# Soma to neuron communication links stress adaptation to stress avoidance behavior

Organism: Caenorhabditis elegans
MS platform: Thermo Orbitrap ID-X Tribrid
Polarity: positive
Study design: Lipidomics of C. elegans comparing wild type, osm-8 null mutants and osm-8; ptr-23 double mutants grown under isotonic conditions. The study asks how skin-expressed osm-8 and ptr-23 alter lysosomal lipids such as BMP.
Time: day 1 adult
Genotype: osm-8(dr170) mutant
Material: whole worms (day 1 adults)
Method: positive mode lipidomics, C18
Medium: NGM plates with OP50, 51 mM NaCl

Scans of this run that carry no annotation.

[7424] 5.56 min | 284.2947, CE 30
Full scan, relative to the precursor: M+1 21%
x=106.3418, h=15 | x=106.4066, h=15 | x=108.7229, h=15 | x=233.1770, h=16 | x=264.9536, h=16 | x=284.2938, h=100

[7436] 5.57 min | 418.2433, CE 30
x=60.9477, h=27 | x=74.0963, h=39 | x=84.9074, h=27 | x=88.1119, h=100 | x=171.8115, h=27 | x=238.8109, h=29 | x=249.1434, h=30 | x=299.7012, h=28

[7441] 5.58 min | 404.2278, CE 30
x=88.1119, h=100 | x=97.0646, h=37 | x=97.1927, h=30 | x=103.9757, h=25 | x=120.2372, h=29

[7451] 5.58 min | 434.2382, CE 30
x=62.9311, h=29 | x=74.0965, h=47 | x=88.1121, h=100 | x=235.2338, h=36

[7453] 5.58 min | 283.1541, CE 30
x=68.0778, h=85 | x=104.9928, h=89 | x=123.0802, h=95 | x=156.1576, h=100

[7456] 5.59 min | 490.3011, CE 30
x=59.0605, h=30 | x=88.1120, h=100 | x=100.1122, h=26 | x=115.0084, h=27 | x=123.0804, h=29 | x=135.9456, h=26 | x=177.8670, h=26 | x=292.0111, h=32

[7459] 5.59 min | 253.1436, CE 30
x=51.2161, h=66 | x=63.4619, h=66 | x=103.6923, h=67 | x=179.4769, h=72 | x=253.1412, h=100

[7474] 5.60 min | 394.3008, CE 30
x=54.0084, h=9 | x=88.1122, h=18 | x=150.1124, h=9 | x=272.0984, h=10 | x=394.3000, h=100

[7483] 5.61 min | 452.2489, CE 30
x=69.8992, h=94 | x=123.0810, h=100 | x=252.1829, h=92 | x=310.2343, h=94

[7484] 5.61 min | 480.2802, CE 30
x=53.7444, h=25 | x=60.4871, h=26 | x=88.1122, h=100 | x=97.0647, h=33 | x=145.8687, h=28 | x=403.6300, h=36

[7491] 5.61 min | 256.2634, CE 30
x=70.0980, h=17 | x=89.8881, h=14 | x=123.1012, h=15 | x=193.1218, h=18 | x=256.2638, h=100

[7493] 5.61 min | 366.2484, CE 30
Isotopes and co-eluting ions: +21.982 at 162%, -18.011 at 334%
x=57.7026, h=100 | x=69.1703, h=91 | x=181.2365, h=88 | x=181.9682, h=87

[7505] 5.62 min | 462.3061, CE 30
x=88.1121, h=100 | x=97.0648, h=37 | x=180.1982, h=32 | x=319.3181, h=44

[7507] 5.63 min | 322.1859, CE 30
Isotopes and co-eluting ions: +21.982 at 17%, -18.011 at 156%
x=99.7359, h=83 | x=108.5211, h=88 | x=122.7350, h=97 | x=128.0454, h=77 | x=148.4174, h=100 | x=176.8465, h=84 | x=241.1733, h=78

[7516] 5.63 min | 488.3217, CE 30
x=59.0602, h=48 | x=76.5463, h=40 | x=88.1120, h=100 | x=168.4134, h=34 | x=176.5006, h=37 | x=412.9768, h=38

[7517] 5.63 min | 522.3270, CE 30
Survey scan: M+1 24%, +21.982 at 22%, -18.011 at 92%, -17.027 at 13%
x=57.6945, h=40 | x=66.6004, h=48 | x=88.1118, h=100 | x=131.3409, h=50

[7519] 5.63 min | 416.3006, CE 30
x=59.8725, h=30 | x=88.1123, h=100 | x=119.0846, h=52 | x=129.0546, h=50 | x=200.4736, h=29 | x=264.4417, h=30 | x=381.6313, h=35

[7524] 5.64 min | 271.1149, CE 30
x=57.5261, h=100 | x=81.1600, h=91 | x=145.5979, h=86 | x=154.7968, h=80

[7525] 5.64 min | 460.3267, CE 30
x=58.0009, h=26 | x=59.0601, h=38 | x=85.1017, h=31 | x=88.1120, h=100 | x=102.1277, h=40 | x=119.0850, h=66

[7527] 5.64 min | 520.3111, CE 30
x=88.1118, h=100 | x=124.8287, h=41 | x=159.8739, h=45 | x=195.0898, h=37 | x=325.2824, h=43

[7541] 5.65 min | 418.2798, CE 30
x=50.0226, h=33 | x=59.0602, h=46 | x=74.0963, h=57 | x=88.1117, h=100 | x=137.0559, h=42 | x=289.8930, h=43 | x=302.7955, h=35

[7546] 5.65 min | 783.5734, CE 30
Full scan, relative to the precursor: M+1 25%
x=86.0966, h=3 | x=160.8914, h=2 | x=184.0520, h=4 | x=184.0731, h=100 | x=185.0771, h=5 | x=199.0871, h=2 | x=314.1957, h=2 | x=393.2977, h=8 | x=413.2671, h=7 | x=532.9204, h=2 | x=737.7848, h=3

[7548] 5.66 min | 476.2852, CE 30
x=59.0602, h=69 | x=88.1120, h=100 | x=199.9265, h=58 | x=362.7691, h=61

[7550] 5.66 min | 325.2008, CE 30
x=93.2013, h=76 | x=97.5785, h=78 | x=101.2364, h=83 | x=160.4541, h=82 | x=257.1716, h=86 | x=285.8557, h=100

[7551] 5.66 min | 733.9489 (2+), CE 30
x=166.1585, h=37 | x=184.0742, h=16 | x=202.1074, h=17 | x=205.5619, h=5 | x=216.1229, h=48 | x=257.5853, h=5 | x=284.1863, h=8 | x=298.1979, h=6 | x=325.7225, h=5 | x=366.7649, h=5 | x=367.2620, h=19 | x=467.3109, h=17 | x=473.5441, h=5 | x=485.2892, h=12 | x=499.3005, h=9 | x=508.3541, h=8 | x=508.8542, h=8 | x=533.3373, h=8 | x=567.3660, h=7 | x=608.9024, h=11 | x=609.4031, h=9 | x=649.9464, h=5 | x=715.9592, h=100 | x=716.4623, h=79 | x=716.9664, h=11 | x=733.9557, h=9 | x=839.7054, h=5 | x=850.5450, h=11 | x=851.5413, h=7 | x=982.5950, h=7 | x=1026.0687, h=5 | x=1133.7227, h=10 | x=1134.7125, h=7 | x=1265.7617, h=35 | x=1266.7665, h=18

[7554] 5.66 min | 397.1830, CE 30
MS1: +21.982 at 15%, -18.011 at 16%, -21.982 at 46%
x=53.3923, h=95 | x=65.0720, h=97 | x=66.8476, h=98 | x=101.6962, h=85 | x=141.9078, h=100

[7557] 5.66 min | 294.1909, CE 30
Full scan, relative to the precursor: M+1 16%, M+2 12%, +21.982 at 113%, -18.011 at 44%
x=62.9783, h=97 | x=99.0395, h=100 | x=161.8236, h=90

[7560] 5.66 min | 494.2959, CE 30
x=54.0644, h=85 | x=69.9926, h=91 | x=102.1282, h=95 | x=250.8458, h=82 | x=322.3447, h=100

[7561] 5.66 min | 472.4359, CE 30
x=59.0603, h=42 | x=59.9809, h=26 | x=88.1120, h=100 | x=102.1276, h=78 | x=132.9016, h=27 | x=154.1741, h=31

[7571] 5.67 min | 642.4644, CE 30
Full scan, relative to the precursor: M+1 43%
x=111.1331, h=15 | x=502.3475, h=31 | x=542.3773, h=46 | x=642.4659, h=100
